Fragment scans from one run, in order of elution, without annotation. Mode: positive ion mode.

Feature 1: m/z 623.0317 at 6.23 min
[269.924,3.8]; [289.931,6.9]; [291.927,3.8]; [329.948,4.6]; [331.944,10.3]; [351.950,8.7]; [393.963,21.4]; [413.971,11.6];
[415.966,11.4]; [455.982,17.5]; [457.978,5.9]; [475.990,19.7]; [477.985,34.6]; [478.984,4.7]; [540.003,98.1]; [541.007,8.9];
[558.015,31.8]; [559.022,3.9]; [623.031,100.0]

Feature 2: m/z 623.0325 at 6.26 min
[269.922,4.5]; [287.934,4.5]; [289.928,7.2]; [291.926,4.6]; [311.936,4.3]; [331.943,11.8]; [351.950,9.4]; [353.947,4.2];
[373.956,4.2]; [393.963,22.4]; [413.970,15.1]; [415.965,13.2]; [455.983,18.9]; [457.980,5.2]; [475.989,20.7]; [477.985,34.3];
[540.003,91.9]; [541.007,11.9]; [558.014,30.4]; [623.031,100.0]

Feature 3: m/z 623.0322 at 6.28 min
[289.931,4.9]; [331.943,9.2]; [351.950,6.1]; [353.946,4.2]; [393.963,17.3]; [413.970,11.3]; [415.965,10.5]; [455.982,15.1];
[457.978,4.6]; [475.990,21.7]; [477.985,30.3]; [540.004,82.1]; [541.005,9.4]; [558.016,28.0]; [623.032,100.0]

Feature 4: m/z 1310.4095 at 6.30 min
[226.934,3.4]; [519.178,4.1]; [520.172,3.4]; [521.167,2.8]; [591.150,6.4]; [595.182,3.9]; [623.094,2.7]; [623.178,86.0];
[624.180,29.0]; [625.186,21.5]; [626.189,7.4]; [627.186,3.5]; [653.216,3.6]; [654.198,6.1]; [655.206,100.0]; [656.205,44.5];
[657.202,30.8]; [658.212,6.2]; [673.219,24.7]; [674.229,9.8]; [675.213,8.3]; [1279.362,4.0]

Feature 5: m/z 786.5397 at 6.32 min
[162.053,100.0]; [163.059,3.8]; [226.931,4.7]; [277.168,13.8]; [313.262,19.2]; [314.261,8.1]; [351.207,3.6]; [415.084,3.5];
[519.169,5.5]; [520.168,5.2]; [548.162,5.4]; [549.167,3.8]; [565.171,3.8]; [589.445,7.7]; [590.445,6.6]; [783.199,7.2];
[783.436,3.8]; [784.199,7.8]; [786.546,7.4]

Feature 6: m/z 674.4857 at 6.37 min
[72.007,5.1]; [90.945,6.4]; [144.039,10.3]; [162.052,100.0]; [163.058,11.8]; [258.163,4.6]; [262.917,3.8]; [313.265,7.7];
[314.266,4.5]; [400.296,5.3]; [495.407,4.5]

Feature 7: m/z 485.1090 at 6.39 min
[128.927,4.9]; [485.108,100.0]

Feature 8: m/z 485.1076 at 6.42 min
[194.917,2.7]; [485.110,100.0]

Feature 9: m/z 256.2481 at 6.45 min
[83.049,7.2]; [88.044,16.2]; [95.053,5.2]; [102.059,13.4]; [130.095,5.3]; [130.974,6.1]; [172.145,10.2]; [213.220,5.3];
[256.248,100.0]

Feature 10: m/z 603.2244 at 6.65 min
[128.922,5.9]; [200.932,5.2]; [262.906,13.1]; [455.222,7.2]; [469.119,5.3]; [471.228,7.9]; [482.210,10.9]; [483.219,12.5];
[484.186,7.7]; [485.202,6.6]; [497.187,10.4]; [498.201,71.4]; [499.207,79.3]; [500.216,26.7]; [501.229,11.7]; [513.190,5.7];
[516.220,5.7]; [520.208,9.7]; [521.212,5.0]; [526.198,9.7]; [527.206,89.6]; [528.206,28.2]; [529.199,15.7]; [543.201,10.8];
[544.218,11.5]; [545.206,7.5]; [548.199,7.9]; [603.225,100.0]

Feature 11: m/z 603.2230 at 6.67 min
[47.019,4.5]; [200.928,4.4]; [262.908,7.3]; [336.913,7.5]; [444.223,6.0]; [456.219,4.4]; [472.224,7.3]; [481.209,5.1];
[482.207,14.7]; [483.209,8.5]; [485.210,4.9]; [497.211,5.5]; [498.204,91.6]; [499.204,75.9]; [500.214,35.5]; [516.205,7.5];
[520.203,8.9]; [525.190,12.9]; [526.195,18.1]; [527.206,91.5]; [528.207,33.4]; [529.195,18.5]; [530.193,5.1]; [543.200,18.6];
[544.212,16.5]; [545.201,5.4]; [548.206,7.2]; [603.221,100.0]

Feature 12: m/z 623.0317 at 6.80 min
[125.964,4.4]; [289.931,7.7]; [290.915,4.1]; [331.943,9.9]; [333.938,4.1]; [351.951,9.5]; [393.964,20.3]; [395.959,3.9];
[413.971,13.2]; [415.966,15.0]; [455.982,18.0]; [457.978,6.0]; [475.989,19.1]; [477.985,38.7]; [478.979,3.8]; [540.004,95.2];
[541.007,9.3]; [558.014,32.3]; [559.014,4.0]; [623.033,100.0]

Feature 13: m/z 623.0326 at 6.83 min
[269.922,4.4]; [289.930,7.6]; [290.914,3.7]; [291.927,4.9]; [331.944,10.6]; [333.937,3.7]; [351.952,7.4]; [353.945,4.6];
[373.955,3.8]; [393.963,21.7]; [413.969,13.8]; [415.968,12.4]; [455.982,17.0]; [457.979,5.4]; [475.989,20.5]; [477.985,36.1];
[478.982,4.4]; [540.004,88.9]; [541.008,10.1]; [558.015,28.8]; [559.017,3.8]; [623.032,100.0]

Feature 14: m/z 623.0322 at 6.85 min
[269.922,4.6]; [289.928,6.0]; [291.926,4.3]; [331.943,10.2]; [351.950,8.0]; [353.945,5.4]; [373.955,4.0]; [393.963,19.1];
[395.960,3.8]; [413.970,10.9]; [415.964,11.6]; [455.982,13.9]; [457.979,5.9]; [475.989,18.2]; [477.985,34.5]; [540.004,84.7];
[541.006,9.5]; [558.015,27.2]; [623.031,100.0]

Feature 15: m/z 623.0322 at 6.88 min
[287.935,3.7]; [289.930,5.8]; [290.915,4.0]; [331.943,12.1]; [333.938,3.9]; [351.951,8.4]; [353.945,4.9]; [393.964,20.0];
[413.971,13.1]; [415.965,11.7]; [455.982,16.4]; [457.980,4.8]; [475.990,18.3]; [477.985,34.4]; [540.004,83.2]; [541.005,10.9];
[558.015,27.5]; [623.031,100.0]

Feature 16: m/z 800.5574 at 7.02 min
[137.033,4.2]; [144.041,5.1]; [162.052,100.0]; [163.058,6.8]; [226.933,2.4]; [254.880,2.5]; [277.165,28.1]; [278.173,2.1];
[313.263,25.4]; [314.265,4.4]; [351.207,4.6]; [352.211,2.9]; [589.445,23.6]; [590.453,8.7]; [800.553,9.7]

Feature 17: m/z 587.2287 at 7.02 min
[133.952,0.8]; [262.907,0.8]; [455.222,2.3]; [456.225,3.1]; [481.198,1.8]; [482.209,3.4]; [483.213,12.6]; [484.213,5.4];
[485.221,2.3]; [487.209,1.2]; [496.192,1.2]; [499.221,1.0]; [500.211,1.4]; [502.218,0.9]; [510.198,0.8]; [511.209,10.2];
[512.214,4.5]; [513.214,1.4]; [514.235,0.9]; [527.207,9.3]; [528.205,5.3]; [529.216,2.1]; [543.238,11.5]; [544.238,5.2];
[545.242,1.9]; [558.007,1.6]; [587.229,100.0]

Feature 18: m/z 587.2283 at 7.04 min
[454.213,1.0]; [455.217,4.7]; [456.220,3.6]; [457.229,1.1]; [468.193,1.1]; [481.197,2.8]; [482.206,5.4]; [483.215,14.6];
[484.220,8.5]; [485.220,2.5]; [487.209,2.4]; [488.211,0.8]; [496.189,1.6]; [499.209,2.3]; [500.216,3.8]; [501.219,1.4];
[509.194,0.8]; [511.212,15.7]; [512.215,5.2]; [513.220,1.6]; [514.232,0.7]; [527.206,10.4]; [528.208,4.2]; [529.217,1.5];
[543.238,11.9]; [544.238,4.5]; [545.244,1.4]; [587.227,100.0]

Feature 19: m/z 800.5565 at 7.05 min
[137.033,4.5]; [144.039,3.2]; [162.052,100.0]; [163.056,9.9]; [231.155,2.6]; [277.166,25.8]; [278.169,6.8]; [313.261,23.4];
[314.266,6.6]; [351.208,7.0]; [589.445,19.6]; [590.451,7.9]; [621.475,3.3]; [800.555,9.7]

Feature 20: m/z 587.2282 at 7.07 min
[455.219,6.1]; [456.224,3.3]; [481.199,3.3]; [482.206,4.7]; [483.213,14.4]; [484.221,10.1]; [485.216,1.7]; [487.203,2.1];
[496.189,2.1]; [497.188,0.9]; [499.210,2.4]; [500.211,3.6]; [501.219,1.7]; [509.196,0.9]; [510.199,1.0]; [511.207,17.6];
[512.214,7.5]; [513.220,1.8]; [514.193,1.0]; [514.236,1.0]; [527.205,13.3]; [528.213,4.7]; [529.212,1.5]; [543.238,12.9];
[544.235,4.9]; [545.247,1.1]; [558.013,1.3]; [587.229,100.0]

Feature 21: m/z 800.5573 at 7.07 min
[84.008,3.3]; [137.032,3.1]; [142.914,2.2]; [144.039,6.6]; [162.052,100.0]; [164.056,3.7]; [231.154,2.0]; [277.167,20.7];
[278.167,3.9]; [295.173,2.4]; [313.261,24.3]; [314.267,6.0]; [351.204,8.0]; [352.212,3.6]; [589.447,11.9]; [590.455,7.0];
[800.562,10.2]

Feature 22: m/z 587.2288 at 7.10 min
[184.865,1.1]; [236.109,1.3]; [454.210,1.1]; [455.214,4.5]; [456.229,3.4]; [481.204,2.9]; [482.202,4.0]; [483.211,11.9];
[484.222,5.9]; [485.218,1.6]; [486.227,1.6]; [487.211,1.5]; [496.184,2.0]; [499.206,2.5]; [500.214,3.2]; [501.229,2.7];
[511.208,17.9]; [512.215,9.9]; [513.216,2.0]; [514.197,1.6]; [527.202,9.3]; [528.209,5.3]; [529.211,1.3]; [543.238,12.5];
[544.241,7.0]; [545.240,1.3]; [558.019,1.7]; [587.229,100.0]

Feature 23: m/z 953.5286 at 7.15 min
[333.224,0.7]; [347.091,0.7]; [365.101,0.6]; [405.126,1.0]; [406.143,0.6]; [517.274,1.5]; [677.316,2.3]; [678.323,0.8];
[679.334,11.5]; [680.334,4.4]; [681.329,0.8]; [791.479,1.5]; [953.530,100.0]

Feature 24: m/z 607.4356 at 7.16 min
[93.037,17.5]; [107.054,15.6]; [109.070,22.1]; [119.058,24.5]; [131.057,15.1]; [133.075,16.5]; [135.090,22.7]; [145.076,15.3];
[147.089,20.9]; [149.108,15.3]; [159.091,33.3]; [161.107,35.5]; [173.111,18.1]; [175.124,35.3]; [185.111,18.2]; [187.125,15.3];
[200.933,15.2]; [215.159,29.8]; [229.179,19.8]; [239.168,20.3]; [241.180,26.2]; [257.174,31.8]; [259.191,21.8]; [331.216,19.2];
[333.231,77.4]; [334.236,24.0]; [515.381,25.1]; [607.435,100.0]

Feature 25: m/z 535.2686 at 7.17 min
[73.010,4.5]; [184.873,1.9]; [207.012,2.4]; [223.047,8.7]; [225.025,5.2]; [262.241,2.1]; [266.984,5.1]; [281.037,2.0];
[284.997,14.4]; [285.996,5.1]; [299.051,10.4]; [300.050,2.3]; [303.006,2.4]; [341.007,2.1]; [355.059,17.1]; [356.063,5.4];
[357.054,4.3]; [359.019,2.1]; [371.092,2.9]; [434.242,2.8]; [435.247,3.6]; [436.250,2.7]; [447.212,4.1]; [506.228,2.5];
[507.268,8.7]; [508.277,3.2]; [533.251,3.1]; [535.269,100.0]

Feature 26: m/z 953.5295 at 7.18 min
[333.236,0.7]; [334.236,0.6]; [347.083,0.6]; [405.132,1.7]; [485.250,0.6]; [517.274,1.1]; [677.316,2.7]; [678.315,1.0];
[679.332,14.0]; [680.336,5.7]; [681.337,1.4]; [791.481,0.7]; [792.474,0.6]; [953.530,100.0]

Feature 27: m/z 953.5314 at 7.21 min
[158.940,3.6]; [216.910,4.4]; [226.937,5.2]; [296.878,3.5]; [679.335,14.6]; [680.345,6.0]; [872.802,4.0]; [953.531,100.0]

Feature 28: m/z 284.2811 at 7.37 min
[97.069,3.7]; [240.251,10.6]; [282.262,5.8]; [284.282,100.0]

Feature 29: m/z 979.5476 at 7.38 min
[140.044,1.3]; [226.936,1.5]; [264.909,1.1]; [347.101,1.1]; [644.025,1.3]; [677.312,4.8]; [678.325,1.4]; [679.309,1.4];
[705.353,4.3]; [706.349,3.7]; [817.501,1.2]; [979.545,100.0]

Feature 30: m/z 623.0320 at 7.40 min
[269.923,4.5]; [287.936,3.9]; [289.930,3.8]; [291.925,4.8]; [331.944,10.7]; [351.951,9.0]; [353.950,5.8]; [393.963,19.1];
[413.971,12.8]; [415.965,12.1]; [455.983,17.3]; [457.978,5.7]; [475.989,21.8]; [477.985,31.7]; [478.983,4.2]; [540.004,91.4];
[541.005,11.5]; [558.014,32.2]; [623.031,100.0]

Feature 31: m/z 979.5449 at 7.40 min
[405.133,0.7]; [636.815,0.7]; [677.318,4.9]; [678.320,1.6]; [679.337,0.7]; [705.351,3.2]; [706.351,2.3]; [707.352,0.8];
[817.489,1.8]; [979.546,100.0]

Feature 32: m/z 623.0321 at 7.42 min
[125.964,4.4]; [269.923,4.3]; [287.932,4.0]; [289.932,6.4]; [290.915,4.4]; [331.943,10.5]; [351.952,6.4]; [353.947,4.5];
[373.954,5.6]; [393.963,21.8]; [413.968,14.1]; [415.965,10.7]; [455.983,16.6]; [457.977,4.5]; [475.988,19.9]; [477.985,37.7];
[540.003,95.6]; [541.006,10.8]; [558.015,30.3]; [623.032,100.0]

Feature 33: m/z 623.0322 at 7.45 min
[289.930,6.6]; [331.942,10.0]; [333.939,3.9]; [351.952,8.2]; [353.945,4.3]; [393.964,21.4]; [395.960,4.5]; [413.970,12.8];
[415.965,12.3]; [455.984,18.9]; [457.978,6.8]; [475.990,19.3]; [477.985,36.5]; [478.986,4.8]; [540.004,93.6]; [541.005,10.7];
[558.015,29.1]; [559.020,4.3]; [623.032,100.0]

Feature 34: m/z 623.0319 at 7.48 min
[289.929,5.0]; [311.935,3.8]; [331.942,9.0]; [351.950,6.8]; [393.963,20.4]; [413.969,15.3]; [415.966,15.6]; [455.982,16.3];
[457.979,5.9]; [475.990,18.4]; [477.985,32.4]; [540.004,87.9]; [541.007,11.1]; [558.014,28.5]; [559.016,4.4]; [623.032,100.0]

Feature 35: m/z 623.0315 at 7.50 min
[269.923,3.8]; [289.930,5.0]; [329.947,3.8]; [331.943,9.4]; [351.950,7.6]; [393.963,20.2]; [413.971,12.7]; [415.966,12.8];
[455.984,16.6]; [457.977,6.5]; [475.990,16.9]; [477.986,35.6]; [478.985,3.9]; [540.004,87.3]; [541.006,9.5]; [558.015,28.1];
[623.031,100.0]

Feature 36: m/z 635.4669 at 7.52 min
[107.055,13.0]; [121.071,17.2]; [131.058,15.7]; [133.074,17.7]; [145.076,16.0]; [147.092,33.4]; [149.106,16.5]; [159.091,33.2];
[161.108,41.2]; [171.094,22.5]; [173.110,29.3]; [175.126,20.8]; [183.094,16.0]; [187.128,18.8]; [197.111,17.9]; [199.125,13.9];
[201.143,20.9]; [239.163,15.6]; [241.179,19.1]; [259.191,17.8]; [267.198,18.3]; [285.209,29.0]; [333.233,100.0]; [334.236,25.0];
[335.244,15.4]; [359.254,14.1]; [633.148,40.8]; [635.464,79.0]

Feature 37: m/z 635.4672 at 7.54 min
[93.036,13.1]; [105.038,17.1]; [119.056,14.8]; [121.072,27.8]; [131.059,16.6]; [133.073,22.3]; [145.077,14.5]; [147.091,15.0];
[149.108,13.5]; [157.077,15.5]; [159.094,22.7]; [161.108,39.3]; [171.094,19.4]; [173.110,22.4]; [175.127,14.9]; [185.111,15.5];
[199.128,14.2]; [201.144,27.2]; [241.178,15.1]; [259.191,13.9]; [267.195,16.9]; [285.210,23.8]; [333.231,100.0]; [334.237,14.0];
[359.247,26.3]; [543.417,15.7]; [633.151,20.6]; [635.466,93.3]

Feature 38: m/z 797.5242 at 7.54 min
[105.040,8.8]; [107.055,8.4]; [121.073,10.4]; [129.029,12.5]; [133.073,18.9]; [147.090,13.2]; [159.093,14.3]; [161.108,41.7];
[163.086,8.7]; [171.094,13.2]; [173.071,8.7]; [173.109,12.4]; [183.098,14.3]; [185.111,17.3]; [187.124,15.5]; [201.144,15.9];
[211.124,13.8]; [213.145,10.1]; [241.178,12.5]; [259.191,8.8]; [267.195,10.5]; [285.207,27.0]; [333.231,100.0]; [334.237,21.7];
[346.784,9.7]; [359.248,24.1]; [635.463,21.8]; [636.469,16.3]

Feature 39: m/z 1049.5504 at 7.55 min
[429.082,5.9]; [537.363,4.6]; [679.328,5.8]; [705.341,5.6]; [981.561,100.0]; [982.568,50.1]; [983.571,30.7]

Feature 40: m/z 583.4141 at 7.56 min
[105.039,26.8]; [119.058,63.3]; [121.073,30.2]; [131.059,25.5]; [133.075,24.3]; [143.059,38.6]; [145.075,51.6]; [157.077,100.0];
[158.083,28.8]; [159.092,38.9]; [171.093,50.4]; [173.110,59.2]; [183.097,58.0]; [184.102,24.5]; [195.096,46.2]; [197.113,29.7];
[199.129,31.3]; [207.096,28.9]; [208.107,28.1]; [209.112,67.3]; [221.112,24.0]; [223.131,29.2]; [235.131,46.0]; [249.146,25.6];
[261.147,29.7]; [275.165,41.6]; [283.193,36.5]; [289.178,23.2]

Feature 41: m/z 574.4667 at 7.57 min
[72.992,0.8]; [104.076,37.4]; [105.077,1.6]; [132.074,9.9]; [133.082,1.0]; [184.867,0.9]; [252.132,0.9]; [574.467,100.0]

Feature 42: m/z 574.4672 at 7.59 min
[86.061,1.2]; [104.076,50.1]; [105.079,3.6]; [132.074,12.9]; [133.080,2.1]; [346.779,1.2]; [574.466,100.0]

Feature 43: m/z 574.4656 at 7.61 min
[104.076,44.1]; [105.079,1.6]; [132.075,13.2]; [133.078,1.6]; [184.867,1.4]; [574.466,100.0]

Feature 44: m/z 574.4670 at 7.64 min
[72.044,0.8]; [86.062,1.1]; [104.075,34.5]; [105.079,1.8]; [115.938,0.9]; [132.075,15.3]; [133.078,2.7]; [184.868,3.6];
[185.870,0.8]; [200.931,1.3]; [226.932,0.9]; [242.832,1.5]; [252.860,0.9]; [346.781,1.3]; [446.711,0.8]; [574.466,100.0]

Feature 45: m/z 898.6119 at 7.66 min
[104.075,10.2]; [132.073,6.0]; [200.937,3.1]; [537.380,3.8]; [898.608,100.0]

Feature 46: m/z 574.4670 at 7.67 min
[104.076,44.4]; [105.078,2.2]; [119.056,1.7]; [132.073,10.9]; [184.869,5.8]; [198.976,2.2]; [200.934,2.8]; [252.863,2.8];
[346.776,3.9]; [437.192,1.9]; [574.466,100.0]

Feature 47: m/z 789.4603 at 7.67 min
[184.051,4.5]; [237.066,4.0]; [243.070,11.4]; [310.823,4.3]; [515.256,41.1]; [770.562,3.9]; [771.570,3.9]; [789.460,100.0]

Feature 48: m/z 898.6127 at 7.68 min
[104.076,29.5]; [132.075,10.2]; [216.912,4.7]; [226.930,4.8]; [395.864,3.5]; [570.370,3.6]; [898.609,100.0]

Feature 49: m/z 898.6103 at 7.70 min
[104.076,12.7]; [140.042,6.2]; [184.051,6.1]; [244.830,5.5]; [898.610,100.0]

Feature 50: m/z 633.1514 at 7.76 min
[158.938,4.2]; [184.870,4.7]; [223.045,4.4]; [629.618,3.6]; [633.149,100.0]

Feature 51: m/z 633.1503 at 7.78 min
[184.870,4.9]; [217.057,1.9]; [225.041,2.0]; [226.937,2.8]; [252.860,2.0]; [284.801,3.4]; [313.262,2.1]; [322.319,2.5];
[346.778,2.5]; [437.197,2.0]; [529.233,1.8]; [633.148,100.0]

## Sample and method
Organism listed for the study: Rivulariaceae
MS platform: maXis
Study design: Extracts and solid-phase extraction (SPE) fractions of cyanobacteria (Rivulariaceae) were analysed by LC-MS/MS for molecular networking. The runs include crude extracts, SPE fractions, methanol blanks and QC samples; no treatment comparison is designed.
Run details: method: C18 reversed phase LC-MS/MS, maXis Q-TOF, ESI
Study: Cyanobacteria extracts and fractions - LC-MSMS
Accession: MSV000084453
